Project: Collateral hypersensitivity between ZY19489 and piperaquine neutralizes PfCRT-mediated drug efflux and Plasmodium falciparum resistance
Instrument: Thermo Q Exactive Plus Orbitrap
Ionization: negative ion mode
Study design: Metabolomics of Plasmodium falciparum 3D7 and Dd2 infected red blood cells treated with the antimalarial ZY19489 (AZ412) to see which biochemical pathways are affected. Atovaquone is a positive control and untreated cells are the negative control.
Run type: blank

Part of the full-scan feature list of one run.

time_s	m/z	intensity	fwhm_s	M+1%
1100	401.178	5.3e4	11	-
1100	456.345	4.9e4	8	-
1100	525.356	4.1e5	7	27
1100	284.152	2.3e5	7	-
1100	298.944	2.1e5	5	-
1100	457.330	2.1e5	6	23
1100	400.272	2.1e5	4	24
1100	403.174	2.0e5	9	15
1100	386.256	1.5e5	9	28
1100	284.105	1.1e5	8	-
1100	539.335	1.0e5	8	33
1100	324.123	8.0e4	8	-
1100	402.177	6.8e4	9	-
1100	452.315	6.8e4	8	-
1100	441.299	6.7e4	24	-
1100	459.309	6.5e4	14	-
1100	481.293	5.7e4	7	-
1100	495.310	5.6e4	9	-
1100	527.408	5.6e4	8	-
1100	513.356	4.9e4	19	-
1101	497.361	1.1e5	14	27
1101	566.456	8.4e4	9	40
1101	256.229	8.3e4	9	-
1101	449.305	7.2e4	6	-
1101	527.372	6.2e4	10	-
1101	465.298	5.2e4	8	-
1101	479.315	4.8e4	6	-
1101	424.093	4.5e5	9	17
1101	511.413	1.7e5	6	32
1101	262.122	1.6e5	8	16
1101	524.372	1.4e5	8	32
1101	499.304	1.4e5	8	28
1101	484.340	1.2e5	8	-
1101	513.283	1.1e5	4	30
1101	497.325	1.1e5	8	28
1101	454.284	8.4e4	3	-
1101	415.211	6.3e4	8	-
1101	415.194	6.0e4	11	-
1101	436.221	5.9e4	9	-
1101	510.356	5.4e4	8	-
1101	326.071	5.3e4	6	-
1101	453.037	5.0e4	5	-
1102	443.315	4.1e5	6	23
1102	611.316	4.0e5	6	27
1102	359.166	3.8e5	8	11
1102	610.320	3.8e5	6	-
1102	322.134	2.5e5	10	-
1102	526.388	2.0e5	8	30
1102	469.293	2.0e5	8	27
1102	473.325	2.0e5	9	25
1102	540.367	1.9e5	7	35
1102	485.342	1.6e5	6	25
1102	567.309	1.6e5	6	38
1102	609.324	1.6e5	6	-
1102	511.340	1.5e5	7	21
1102	366.141	1.3e5	13	-
1102	566.313	1.3e5	6	-
1102	524.344	1.3e5	10	-
1102	413.309	1.1e5	6	-
1102	493.330	9.6e4	9	48
1102	553.351	8.9e4	7	-
1102	374.178	8.8e4	9	-
1102	454.329	8.4e4	8	-
1102	454.285	8.2e4	5	-
1102	541.351	7.8e4	11	-
1102	724.416	7.7e4	6	53
1102	261.171	7.4e4	9	-
1102	373.182	7.0e4	9	-
1102	334.167	6.9e4	10	-
1102	436.320	6.4e4	8	-
1102	654.327	5.9e4	6	-
1102	761.620	5.5e4	5	49
1102	508.341	5.4e4	7	-
1102	625.331	4.9e4	6	-
1103	485.325	2.0e5	6	27
1103	400.236	1.0e5	11	24
1103	358.170	1.0e5	8	-
1103	439.284	9.1e4	8	-
1103	537.356	8.7e4	12	-
1103	580.435	5.2e4	12	-
1103	471.309	3.7e5	6	32
1103	452.268	3.2e5	5	25
1103	529.350	1.1e5	8	26
1103	482.362	9.9e4	8	33
1103	416.207	5.5e4	8	-
1104	434.304	4.4e5	6	24
1104	470.325	2.2e5	8	25
1104	451.320	2.0e5	5	33
1104	510.393	1.4e5	7	29
1104	483.309	7.0e4	9	-
1104	495.346	2.2e5	7	30
1104	309.152	1.0e5	13	-
1104	538.351	9.1e4	6	33
1104	399.361	9.1e4	6	23
1104	543.367	5.4e4	11	-
1105	303.194	1.3e5	7	-
1105	512.372	8.2e4	9	27
1105	364.161	6.7e4	5	-
1105	363.201	5.9e4	5	-
1105	252.125	5.1e4	14	-
